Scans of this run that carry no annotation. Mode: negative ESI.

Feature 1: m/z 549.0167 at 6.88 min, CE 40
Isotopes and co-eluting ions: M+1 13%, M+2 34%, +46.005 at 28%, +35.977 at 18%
54.981 (9)
78.957 (17)
217.971 (100)
264.989 (12)
267.195 (9)
314.986 (26)
328.985 (8)
342.981 (10)
344.996 (12)
350.990 (13)
352.987 (18)
360.990 (11)
364.984 (24)
384.989 (14)
402.385 (10)
402.984 (15)
404.988 (12)
408.991 (17)
420.987 (10)
424.993 (16)
428.990 (13)
444.990 (11)
448.990 (15)
451.351 (10)
468.990 (22)
488.995 (17)
509.000 (20)
529.002 (18)

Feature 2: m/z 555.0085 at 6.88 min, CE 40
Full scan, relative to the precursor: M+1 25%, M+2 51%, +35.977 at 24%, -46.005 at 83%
78.958 (14)
180.988 (12)
186.997 (13)
218.813 (100)
242.988 (15)
252.988 (17)
266.985 (14)
280.983 (15)
290.992 (14)
302.984 (15)
308.254 (12)
340.983 (41)
342.986 (14)
371.003 (13)
379.065 (13)
386.993 (12)
388.986 (12)
390.980 (65)
408.991 (14)
410.988 (31)
426.975 (18)
428.989 (15)
430.987 (20)
450.999 (17)
454.984 (12)
474.993 (13)
535.013 (17)
555.015 (52)

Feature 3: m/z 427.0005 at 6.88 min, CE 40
79.956 (37)
80.964 (50)
86.985 (20)
112.984 (49)
154.973 (20)
216.990 (15)
222.961 (33)
240.988 (25)
250.994 (20)
252.990 (40)
276.988 (23)
280.985 (16)
282.996 (21)
290.982 (69)
292.983 (22)
300.990 (27)
302.987 (29)
306.999 (16)
318.982 (32)
326.990 (66)
338.987 (64)
340.982 (65)
342.979 (30)
346.991 (62)
358.993 (50)
366.984 (85)
386.989 (92)
406.990 (100)

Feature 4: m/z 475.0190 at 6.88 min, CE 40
87.039 (13)
112.985 (14)
152.994 (16)
190.241 (14)
220.106 (91)
240.989 (14)
266.987 (23)
288.991 (14)
290.986 (24)
292.990 (18)
302.986 (16)
326.987 (57)
338.987 (19)
340.982 (18)
354.981 (32)
374.990 (49)
386.989 (20)
390.989 (15)
394.996 (49)
414.981 (100)
434.999 (74)
454.990 (88)

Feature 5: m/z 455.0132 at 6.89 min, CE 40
78.958 (15)
108.990 (12)
112.985 (26)
136.893 (14)
227.200 (14)
240.989 (21)
286.992 (19)
287.222 (83)
290.984 (58)
302.986 (14)
304.985 (21)
310.994 (33)
326.983 (57)
328.984 (28)
330.999 (28)
338.987 (15)
346.993 (24)
351.002 (16)
354.982 (50)
364.984 (22)
366.981 (15)
374.984 (66)
394.987 (66)
414.981 (100)
423.328 (19)
434.992 (70)

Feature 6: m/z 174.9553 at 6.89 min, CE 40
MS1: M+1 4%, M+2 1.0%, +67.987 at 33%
102.970 (2)
116.928 (3)
118.965 (33)
132.981 (1)
146.960 (100)
146.990 (1)
154.992 (1)
160.976 (5)
174.955 (14)

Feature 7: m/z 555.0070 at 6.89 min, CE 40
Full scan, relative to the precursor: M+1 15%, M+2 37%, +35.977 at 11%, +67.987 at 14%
78.958 (47)
86.985 (21)
111.846 (22)
112.984 (30)
152.995 (26)
266.985 (22)
267.233 (38)
283.002 (27)
290.986 (34)
302.986 (29)
310.993 (27)
314.985 (32)
330.999 (25)
334.996 (26)
338.988 (36)
350.987 (30)
376.986 (27)
388.981 (25)
390.978 (100)
406.983 (22)
410.986 (48)
430.993 (44)
450.997 (37)
474.984 (27)
494.998 (26)
514.992 (31)
535.003 (43)
555.013 (77)

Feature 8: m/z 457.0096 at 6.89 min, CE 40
50.021 (12)
61.079 (12)
92.995 (12)
209.794 (11)
240.988 (14)
252.988 (16)
254.985 (12)
264.988 (22)
288.988 (18)
290.988 (35)
291.203 (12)
302.985 (25)
308.995 (22)
316.984 (17)
326.987 (34)
328.982 (15)
336.990 (28)
340.983 (20)
356.995 (43)
368.976 (16)
376.982 (92)
388.988 (15)
396.984 (59)
408.992 (12)
416.983 (100)
436.996 (90)

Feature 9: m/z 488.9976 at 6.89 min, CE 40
78.958 (38)
102.948 (22)
112.984 (18)
148.956 (66)
152.995 (31)
196.038 (19)
252.989 (19)
253.219 (17)
284.932 (27)
300.988 (22)
302.987 (38)
312.988 (28)
314.988 (28)
320.997 (21)
338.985 (28)
340.985 (17)
342.982 (23)
348.988 (17)
352.857 (17)
360.992 (20)
364.986 (18)
380.978 (20)
388.981 (71)
408.989 (35)
428.982 (67)
448.996 (56)
469.001 (64)
488.998 (100)

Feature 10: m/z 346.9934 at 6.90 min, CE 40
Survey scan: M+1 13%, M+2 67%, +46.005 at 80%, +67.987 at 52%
75.008 (4)
78.958 (6)
92.994 (4)
116.994 (5)
181.125 (3)
190.993 (5)
198.999 (4)
218.751 (20)
238.991 (6)
240.989 (20)
256.984 (6)
258.998 (6)
266.985 (4)
276.991 (5)
278.984 (22)
298.993 (10)
306.977 (40)
326.984 (42)
327.991 (4)
346.991 (100)

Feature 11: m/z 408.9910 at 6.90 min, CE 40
68.994 (7)
78.957 (13)
92.994 (6)
116.995 (6)
141.028 (6)
152.995 (5)
228.987 (6)
241.181 (24)
252.988 (10)
264.989 (11)
272.996 (6)
280.983 (6)
284.995 (6)
288.988 (10)
290.985 (9)
292.984 (7)
300.991 (23)
302.984 (32)
304.982 (11)
308.992 (9)
318.980 (10)
320.997 (8)
328.987 (9)
340.979 (33)
348.994 (20)
368.976 (48)
388.981 (49)
408.987 (100)

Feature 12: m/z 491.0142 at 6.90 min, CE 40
76.006 (12)
78.958 (15)
152.995 (22)
215.906 (13)
218.271 (100)
219.116 (12)
242.984 (12)
252.988 (14)
264.990 (13)
266.986 (12)
276.992 (17)
290.983 (13)
310.990 (13)
314.986 (24)
350.988 (19)
352.985 (18)
362.990 (13)
364.985 (14)
366.980 (26)
370.989 (16)
382.990 (17)
386.989 (18)
390.999 (33)
402.987 (12)
410.993 (37)
430.980 (31)
450.993 (46)
470.994 (49)

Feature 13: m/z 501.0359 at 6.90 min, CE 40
78.957 (21)
219.177 (100)
240.990 (30)
276.988 (40)
278.988 (14)
290.986 (38)
296.995 (33)
302.988 (18)
310.995 (15)
314.987 (25)
324.987 (14)
326.988 (23)
328.984 (17)
337.005 (16)
350.987 (25)
354.979 (18)
356.974 (23)
357.018 (19)
360.990 (15)
376.982 (22)
380.990 (27)
397.003 (15)
400.992 (40)
412.991 (15)
420.993 (26)
440.991 (49)
460.996 (45)
481.007 (53)

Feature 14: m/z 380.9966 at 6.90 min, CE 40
78.958 (6)
116.994 (6)
140.995 (5)
152.994 (9)
173.001 (5)
174.955 (9)
178.990 (6)
216.990 (13)
219.240 (40)
228.989 (12)
244.984 (6)
252.989 (14)
256.982 (7)
264.990 (10)
266.987 (14)
272.995 (13)
280.985 (16)
290.985 (27)
292.984 (10)
294.982 (10)
300.989 (26)
312.988 (7)
313.240 (6)
314.987 (16)
320.994 (30)
340.980 (100)
352.984 (9)
360.989 (53)

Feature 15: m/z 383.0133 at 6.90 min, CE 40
92.995 (18)
110.974 (54)
150.952 (15)
178.947 (22)
178.962 (20)
178.991 (14)
190.991 (17)
218.986 (16)
219.224 (22)
219.255 (16)
224.856 (17)
226.992 (22)
238.993 (28)
252.989 (18)
259.000 (24)
262.993 (14)
266.986 (42)
274.991 (15)
276.990 (17)
278.986 (22)
282.999 (23)
298.993 (16)
302.983 (96)
314.984 (65)
316.984 (37)
322.991 (86)
342.979 (79)
362.986 (100)

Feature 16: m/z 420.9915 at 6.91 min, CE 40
78.958 (67)
92.995 (6)
96.968 (7)
120.960 (6)
148.956 (19)
152.995 (100)
170.986 (6)
204.989 (6)
216.944 (6)
253.217 (77)
264.989 (14)
266.986 (8)
284.930 (11)
284.996 (7)
290.985 (11)
292.984 (12)
300.988 (11)
304.985 (6)
312.991 (11)
314.986 (19)
316.982 (11)
320.994 (17)
340.979 (36)
352.984 (15)
360.989 (25)
374.248 (9)
380.985 (37)
400.990 (42)

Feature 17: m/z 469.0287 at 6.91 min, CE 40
78.958 (53)
112.984 (25)
196.036 (15)
218.252 (100)
251.201 (14)
252.205 (15)
253.208 (20)
264.990 (29)
266.986 (21)
269.212 (57)
270.215 (79)
271.219 (100)
272.221 (23)
278.987 (15)
284.996 (20)
290.986 (14)
300.988 (21)
302.986 (23)
314.987 (17)
320.994 (17)
342.982 (15)
348.992 (16)
364.982 (15)
368.984 (17)
388.983 (48)
408.990 (44)
428.981 (65)
448.991 (51)

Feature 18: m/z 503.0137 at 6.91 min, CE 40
93.880 (8)
218.124 (100)
231.273 (8)
258.997 (10)
264.988 (9)
267.196 (52)
267.233 (26)
290.986 (19)
298.999 (8)
302.987 (8)
316.985 (9)
326.986 (24)
338.986 (12)
354.981 (9)
362.988 (14)
376.987 (14)
378.989 (10)
382.996 (13)
394.988 (11)
398.992 (14)
402.987 (25)
422.996 (25)
435.212 (12)
442.987 (26)
462.999 (26)
482.995 (32)

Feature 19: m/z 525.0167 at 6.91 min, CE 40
52.977 (15)
68.995 (20)
78.958 (43)
152.994 (20)
218.997 (100)
252.987 (14)
264.989 (20)
269.212 (51)
270.215 (53)
302.986 (15)
326.986 (19)
338.984 (17)
350.987 (14)
356.998 (18)
376.987 (27)
404.984 (15)
424.987 (15)
436.998 (14)
444.990 (30)
448.010 (13)
464.990 (46)
466.259 (29)
467.264 (37)
484.995 (27)
504.992 (30)

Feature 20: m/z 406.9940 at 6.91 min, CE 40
78.958 (14)
152.995 (41)
190.992 (9)
218.983 (24)
224.859 (13)
240.989 (11)
252.988 (11)
258.999 (10)
262.857 (9)
268.983 (9)
276.991 (10)
280.984 (13)
286.995 (10)
290.983 (39)
300.989 (12)
302.986 (9)
306.999 (11)
316.984 (14)
318.982 (24)
326.982 (47)
337.979 (11)
338.990 (23)
339.165 (13)
340.987 (23)
346.988 (55)
366.987 (86)
386.990 (72)
406.995 (100)

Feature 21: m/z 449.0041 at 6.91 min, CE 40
78.958 (22)
102.998 (12)
145.155 (13)
204.988 (14)
240.989 (21)
260.998 (23)
264.990 (43)
266.985 (17)
278.988 (16)
281.248 (18)
290.985 (33)
300.990 (35)
302.987 (43)
304.014 (14)
305.001 (18)
318.985 (15)
320.995 (38)
328.988 (20)
340.987 (48)
348.994 (39)
360.990 (21)
368.979 (69)
380.980 (17)
388.982 (96)
400.984 (16)
408.986 (100)
428.987 (84)

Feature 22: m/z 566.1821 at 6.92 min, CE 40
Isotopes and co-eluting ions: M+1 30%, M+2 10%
52.006 (3)
71.054 (3)
78.958 (100)
99.924 (15)
114.948 (7)
115.919 (14)
116.927 (4)
141.959 (11)
152.995 (46)
178.884 (14)
179.891 (18)
180.899 (8)
194.023 (4)
196.894 (24)
205.930 (3)
216.830 (3)
251.202 (4)
269.212 (15)
270.216 (6)
314.986 (6)
362.012 (4)
423.218 (6)
470.113 (4)
498.257 (8)
520.172 (12)
530.166 (13)
566.181 (51)

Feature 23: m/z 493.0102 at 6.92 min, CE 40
74.989 (13)
78.958 (14)
112.984 (15)
151.028 (11)
152.994 (18)
213.144 (13)
223.762 (10)
228.991 (14)
264.987 (12)
270.922 (20)
296.995 (15)
306.165 (11)
324.989 (14)
326.986 (26)
342.984 (12)
344.941 (100)
364.984 (38)
372.990 (12)
388.985 (12)
392.982 (20)
412.991 (43)
432.992 (51)
452.992 (42)
472.998 (38)

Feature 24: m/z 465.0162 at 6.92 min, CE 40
78.958 (27)
115.919 (2)
127.111 (1)
140.011 (9)
152.995 (2)
155.107 (8)
171.102 (7)
192.929 (2)
196.037 (15)
214.048 (4)
218.097 (8)
240.988 (1)
251.201 (16)
267.197 (31)
267.232 (5)
268.200 (11)
269.212 (100)
288.991 (2)
290.986 (3)
295.265 (1)
296.267 (5)
316.981 (2)
326.985 (1)
364.992 (2)
376.985 (2)
404.991 (3)
424.995 (3)
444.995 (3)

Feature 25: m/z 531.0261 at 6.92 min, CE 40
68.995 (18)
78.958 (16)
92.994 (28)
240.990 (21)
252.988 (24)
287.093 (16)
290.988 (23)
295.263 (100)
314.987 (27)
318.982 (19)
326.984 (33)
338.989 (18)
340.984 (23)
346.993 (20)
362.992 (21)
364.986 (21)
366.997 (20)
387.005 (25)
390.989 (16)
402.986 (17)
406.977 (19)
410.992 (25)
430.983 (25)
450.987 (44)
463.280 (32)
470.989 (24)
491.003 (47)
510.999 (43)

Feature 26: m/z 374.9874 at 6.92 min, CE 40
68.994 (5)
78.958 (8)
92.995 (5)
102.956 (73)
112.984 (16)
116.995 (5)
154.993 (5)
202.991 (6)
205.160 (6)
228.988 (6)
238.932 (13)
240.988 (19)
264.990 (9)
266.986 (10)
268.984 (9)
274.994 (9)
278.985 (8)
282.999 (5)
288.989 (5)
295.001 (7)
304.982 (8)
306.978 (5)
307.108 (6)
314.983 (50)
326.988 (15)
334.989 (37)
354.979 (72)
374.986 (100)

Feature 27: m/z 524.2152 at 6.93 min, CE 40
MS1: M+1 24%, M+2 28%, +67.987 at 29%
78.958 (30)
84.926 (3)
140.011 (9)
152.995 (13)
155.106 (9)
196.037 (14)
246.832 (4)
251.202 (13)
269.212 (100)
277.226 (4)
297.824 (4)
423.217 (5)
444.993 (5)
466.257 (63)
476.535 (4)
485.006 (5)
509.481 (4)
524.215 (32)

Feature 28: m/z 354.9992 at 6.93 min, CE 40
68.995 (11)
78.958 (38)
92.995 (8)
96.959 (8)
154.992 (11)
178.993 (8)
190.991 (10)
210.999 (13)
216.991 (10)
218.163 (11)
218.189 (50)
226.993 (8)
228.989 (17)
231.006 (11)
240.989 (17)
244.984 (10)
247.000 (12)
264.990 (17)
266.986 (33)
274.993 (12)
286.994 (8)
287.223 (13)
290.988 (9)
294.982 (23)
306.981 (18)
314.985 (100)
326.987 (12)
334.990 (57)

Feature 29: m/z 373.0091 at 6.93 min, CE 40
92.995 (8)
108.990 (11)
116.996 (9)
146.961 (26)
174.955 (22)
192.989 (20)
216.989 (27)
228.990 (30)
236.978 (16)
240.989 (9)
247.001 (10)
248.996 (23)
264.989 (34)
266.986 (56)
269.002 (19)
276.988 (10)
282.998 (7)
284.996 (23)
292.983 (35)
299.997 (8)
302.986 (17)
304.916 (13)
304.985 (13)
306.984 (13)
312.988 (36)
332.983 (41)
352.981 (100)
357.010 (10)

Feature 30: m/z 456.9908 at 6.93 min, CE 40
54.970 (9)
78.958 (12)
92.995 (13)
172.101 (9)
216.988 (15)
218.847 (74)
286.994 (12)
288.226 (13)
290.986 (11)
300.990 (11)
302.986 (14)
308.998 (11)
326.988 (15)
328.989 (12)
336.987 (17)
340.986 (12)
348.988 (14)
350.990 (10)
352.986 (10)
356.988 (20)
376.979 (55)
396.983 (48)
416.985 (49)
436.992 (61)
456.996 (100)

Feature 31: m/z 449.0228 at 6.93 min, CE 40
78.958 (26)
92.995 (19)
224.863 (24)
240.989 (21)
252.989 (21)
260.996 (18)
264.990 (35)
266.984 (16)
281.248 (37)
290.987 (33)
300.990 (50)
302.987 (48)
314.986 (17)
318.981 (19)
320.994 (21)
322.991 (25)
338.986 (18)
340.985 (57)
342.983 (20)
348.991 (29)
359.985 (23)
360.988 (19)
368.982 (52)
380.977 (16)
388.983 (82)
400.985 (16)
408.988 (74)
428.980 (100)

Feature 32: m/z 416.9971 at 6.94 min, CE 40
68.995 (10)
99.925 (11)
147.154 (9)
204.989 (11)
216.989 (15)
217.779 (10)
218.873 (55)
218.900 (23)
228.989 (22)
238.994 (12)
240.990 (18)
248.995 (14)
252.988 (24)
266.986 (16)
272.996 (12)
278.985 (16)
287.983 (16)
288.990 (39)
290.986 (50)
302.987 (11)
316.985 (26)
326.986 (28)
328.980 (48)
336.993 (28)
356.982 (68)
368.984 (11)
376.982 (86)
396.989 (100)

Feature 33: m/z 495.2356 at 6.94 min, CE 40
78.958 (19)
86.985 (5)
112.985 (19)
152.995 (32)
217.791 (56)
217.817 (6)
252.991 (10)
267.197 (100)
267.232 (17)
278.989 (5)
290.950 (12)
302.988 (6)
326.985 (10)
330.983 (9)
338.989 (7)
346.936 (5)
354.984 (7)
366.985 (6)
370.993 (8)
374.989 (11)
385.980 (5)
394.999 (9)
414.977 (22)
426.981 (6)
434.985 (14)
454.996 (20)
475.003 (19)
495.233 (61)

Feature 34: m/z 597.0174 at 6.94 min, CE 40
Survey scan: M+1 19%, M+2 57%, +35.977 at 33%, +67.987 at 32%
78.958 (31)
152.995 (24)
219.028 (100)
219.054 (32)
247.041 (14)
298.002 (24)
312.991 (22)
319.866 (14)
326.987 (26)
332.995 (15)
348.332 (14)
352.999 (16)
360.992 (15)
364.984 (39)
373.008 (16)
392.978 (25)
396.997 (15)
412.982 (18)
452.995 (25)
556.993 (22)
597.012 (51)

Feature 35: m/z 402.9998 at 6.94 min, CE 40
68.088 (10)
78.958 (10)
79.923 (8)
100.932 (35)
115.919 (62)
130.943 (100)
198.931 (24)
217.984 (86)
218.010 (19)
226.992 (10)
228.988 (10)
264.990 (12)
266.986 (32)
267.235 (9)
274.993 (11)
276.990 (13)
278.986 (23)
282.999 (14)
292.981 (10)
298.992 (22)
302.988 (12)
314.984 (45)
316.984 (35)
322.992 (16)
334.989 (20)
342.978 (49)
362.985 (54)
382.985 (61)

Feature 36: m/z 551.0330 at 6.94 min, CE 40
57.059 (18)
61.987 (20)
68.995 (19)
78.958 (67)
169.079 (19)
174.955 (19)
196.241 (21)
269.212 (36)
290.985 (30)
326.985 (100)
338.993 (24)
340.981 (31)
346.994 (70)
364.985 (29)
367.000 (64)
378.986 (22)
387.004 (54)
407.012 (29)
410.987 (45)
422.996 (23)
427.025 (34)
430.987 (41)
450.991 (39)
466.258 (42)
470.994 (65)
490.993 (44)
511.002 (45)
531.007 (32)

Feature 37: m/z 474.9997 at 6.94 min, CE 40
52.942 (11)
129.131 (12)
154.991 (16)
285.153 (14)
290.987 (28)
316.985 (13)
318.982 (13)
320.993 (15)
326.987 (40)
338.982 (31)
340.983 (16)
346.990 (18)
354.983 (28)
374.990 (46)
377.135 (19)
394.995 (44)
414.979 (77)
434.995 (56)
454.985 (63)
474.996 (100)

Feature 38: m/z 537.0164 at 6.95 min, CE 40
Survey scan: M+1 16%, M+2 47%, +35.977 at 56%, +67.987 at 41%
51.040 (16)
68.995 (27)
78.958 (30)
92.995 (21)
112.984 (48)
152.995 (25)
196.868 (17)
264.991 (23)
269.211 (38)
270.216 (42)
271.218 (41)
272.218 (18)
302.986 (33)
314.984 (22)
316.986 (21)
320.998 (28)
352.981 (98)
372.990 (58)
392.994 (31)
413.003 (37)
416.985 (27)
436.986 (26)
456.999 (29)
468.261 (100)
469.268 (30)
476.992 (54)
516.997 (36)

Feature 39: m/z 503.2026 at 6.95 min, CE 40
78.958 (11)
92.995 (5)
160.929 (2)
185.021 (5)
204.990 (3)
240.989 (3)
266.916 (3)
267.197 (100)
267.232 (11)
290.986 (4)
326.986 (5)
333.980 (3)
354.987 (4)
358.991 (4)
362.991 (3)
378.986 (4)
402.985 (9)
422.988 (4)
435.213 (47)
436.218 (3)
442.987 (8)
457.200 (3)
462.993 (10)
482.996 (9)

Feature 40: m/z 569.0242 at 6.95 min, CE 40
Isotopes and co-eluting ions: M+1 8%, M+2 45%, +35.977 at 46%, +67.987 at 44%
55.919 (10)
78.958 (24)
110.903 (10)
149.073 (10)
152.996 (13)
218.866 (100)
272.923 (12)
314.987 (22)
321.013 (12)
352.988 (13)
364.981 (70)
384.992 (35)
404.995 (24)
425.001 (19)
433.061 (12)
445.006 (12)
448.993 (11)
459.782 (13)
468.993 (22)
472.253 (11)
488.994 (16)
528.992 (12)
549.003 (15)

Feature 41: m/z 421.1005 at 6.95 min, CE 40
78.958 (100)
112.985 (3)
120.961 (3)
146.937 (3)
148.956 (9)
152.995 (56)
205.160 (4)
253.217 (36)
264.989 (4)
266.987 (4)
285.127 (19)
290.984 (4)
292.985 (3)
300.990 (4)
302.986 (3)
307.108 (7)
312.991 (3)
314.988 (8)
316.984 (5)
320.996 (4)
332.994 (3)
340.982 (11)
352.986 (7)
353.113 (22)
360.989 (10)
375.094 (9)
380.984 (15)
400.993 (13)

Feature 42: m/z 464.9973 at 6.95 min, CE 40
78.958 (32)
111.080 (2)
115.920 (2)
140.011 (12)
152.995 (4)
155.107 (11)
171.102 (6)
192.927 (2)
196.037 (20)
214.048 (6)
223.206 (2)
251.201 (15)
252.989 (2)
267.197 (81)
267.232 (12)
268.200 (15)
269.177 (2)
269.212 (100)
288.990 (4)
290.987 (4)
295.264 (3)
296.267 (11)
364.985 (3)
376.985 (4)
404.990 (4)
424.984 (6)
444.997 (5)
464.994 (9)

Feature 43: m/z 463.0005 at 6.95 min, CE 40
78.958 (6)
102.948 (4)
167.010 (3)
185.021 (5)
190.927 (4)
216.987 (4)
224.853 (5)
267.196 (25)
276.990 (4)
290.984 (4)
295.264 (100)
295.300 (6)
314.986 (4)
318.979 (4)
326.984 (3)
328.981 (5)
338.989 (4)
342.980 (4)
352.980 (4)
354.978 (4)
362.991 (7)
374.987 (4)
376.989 (4)
382.992 (9)
402.978 (19)
422.984 (17)
442.986 (16)
462.995 (30)

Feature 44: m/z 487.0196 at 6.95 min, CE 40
55.956 (15)
78.958 (30)
99.084 (18)
228.989 (21)
252.991 (23)
266.986 (23)
302.985 (100)
316.985 (28)
322.994 (51)
328.987 (30)
338.988 (32)
340.983 (32)
342.999 (28)
352.982 (27)
363.005 (31)
366.982 (25)
376.982 (28)
386.990 (43)
406.991 (67)
426.993 (62)
446.985 (48)
466.991 (90)

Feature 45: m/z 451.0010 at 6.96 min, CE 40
72.029 (11)
78.958 (21)
110.974 (25)
228.989 (15)
240.990 (17)
246.999 (19)
253.217 (26)
262.989 (14)
264.990 (23)
266.984 (30)
276.991 (19)
278.987 (34)
283.265 (54)
302.986 (23)
307.759 (13)
310.991 (14)
314.987 (43)
316.979 (13)
340.982 (35)
342.982 (34)
346.993 (19)
350.988 (53)
362.994 (17)
364.986 (19)
370.991 (37)
390.977 (100)
410.984 (60)
430.984 (64)

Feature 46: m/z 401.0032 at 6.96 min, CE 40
92.995 (8)
112.984 (26)
116.994 (11)
164.926 (7)
178.991 (7)
196.868 (15)
216.989 (14)
228.988 (13)
256.983 (17)
264.989 (22)
266.986 (16)
276.991 (11)
290.987 (26)
292.984 (9)
294.980 (9)
296.997 (7)
300.989 (14)
302.985 (12)
310.995 (9)
312.990 (10)
314.985 (17)
320.994 (27)
332.990 (12)
340.981 (100)
352.984 (23)
360.988 (52)
375.380 (9)
380.993 (65)

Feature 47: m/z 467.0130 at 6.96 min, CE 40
78.958 (21)
140.011 (8)
152.995 (2)
155.107 (11)
156.110 (1)
171.102 (5)
196.037 (13)
214.048 (3)
251.201 (15)
252.205 (4)
267.196 (1)
269.125 (1)
269.212 (100)
269.281 (1)
270.215 (22)

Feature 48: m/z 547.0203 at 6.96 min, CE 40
78.958 (42)
92.994 (12)
152.995 (18)
206.897 (42)
218.278 (100)
247.149 (10)
274.886 (19)
281.213 (18)
314.986 (28)
323.011 (12)
334.993 (12)
342.873 (13)
342.981 (12)
350.990 (15)
362.985 (15)
376.980 (15)
380.985 (10)
382.989 (11)
386.995 (11)
398.992 (9)
402.989 (12)
406.999 (12)
423.004 (11)
426.987 (18)
446.988 (22)
466.984 (14)
486.991 (16)
527.001 (13)

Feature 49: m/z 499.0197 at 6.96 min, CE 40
78.958 (24)
92.995 (8)
152.995 (42)
158.977 (8)
186.940 (6)
226.966 (8)
252.205 (8)
264.988 (8)
268.986 (8)
269.211 (46)
270.215 (100)
271.220 (9)
290.986 (7)
301.239 (8)
302.986 (10)
314.986 (21)
319.345 (6)
348.926 (6)
350.988 (9)
354.999 (11)
375.006 (8)
395.153 (7)
398.990 (7)
418.987 (9)
438.991 (14)
458.990 (21)
472.321 (9)
479.003 (23)

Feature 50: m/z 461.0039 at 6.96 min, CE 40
92.115 (17)
112.984 (20)
115.919 (17)
116.995 (20)
205.161 (18)
224.855 (30)
224.878 (29)
259.154 (19)
264.991 (20)
276.990 (26)
288.991 (24)
302.129 (17)
314.986 (40)
352.986 (60)
354.985 (27)
360.995 (37)
380.981 (54)
385.394 (21)
400.980 (92)
420.998 (80)
440.987 (100)

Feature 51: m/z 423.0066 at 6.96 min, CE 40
68.994 (2)
78.958 (47)
96.968 (5)
151.857 (2)
152.995 (100)
156.137 (2)
171.005 (4)
220.938 (7)
246.998 (2)
251.923 (2)
254.220 (5)
255.231 (2)
264.988 (2)
266.987 (5)
268.983 (2)
276.991 (4)
278.986 (5)
292.986 (2)
298.993 (4)
312.987 (2)
314.984 (9)
316.984 (5)
322.994 (3)
334.992 (2)
342.978 (8)
362.984 (9)
382.993 (10)
402.981 (13)

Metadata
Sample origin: Edwardsiella tarda
Instrument: Agilent 6470A
Material: Bacterial cells
Medium: M9 minimal medium
Time: 5 h
Strain: ATCC 15947
Treatment: exogenous L-arginine
Sample: sample source: Wild-type
Data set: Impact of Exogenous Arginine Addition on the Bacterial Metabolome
